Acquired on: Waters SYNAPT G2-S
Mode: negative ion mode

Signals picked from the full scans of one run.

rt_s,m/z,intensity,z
461,735.295,8.6e2,-
466,321.211,5.2e3,1
466,623.346,1.3e3,-
466,685.358,1.1e3,1
469,811.534,9.9e3,-
469,515.305,7.0e3,-
469,293.178,5.3e3,-
469,831.661,3.7e3,1
469,683.343,3.4e3,1
469,837.545,3.1e3,-
469,650.366,1.4e3,-
469,621.334,9.9e2,-
469,385.173,9.2e2,-
474,425.258,2.4e3,-
474,524.300,2.3e3,1
474,351.221,2.0e3,-
474,702.410,1.5e3,2
474,797.655,1.4e3,-
474,701.404,1.2e3,2
474,511.304,1.2e3,-
474,397.226,1.2e3,-
478,437.222,8.5e4,1
478,494.295,9.5e3,-
478,313.239,4.2e3,-
478,505.210,3.0e3,-
478,365.199,2.0e3,-
478,821.411,1.9e3,1
478,469.168,1.8e3,-
478,309.207,1.8e3,-
478,331.192,1.4e3,-
478,828.482,1.4e3,-
478,846.680,1.2e3,1
478,295.138,1.2e3,-
478,751.369,1.1e3,-
478,778.956,8.7e2,-
482,435.206,2.3e5,1
482,361.239,8.5e3,-
482,379.214,3.2e3,-
482,377.198,1.4e3,-
482,788.466,1.2e3,2
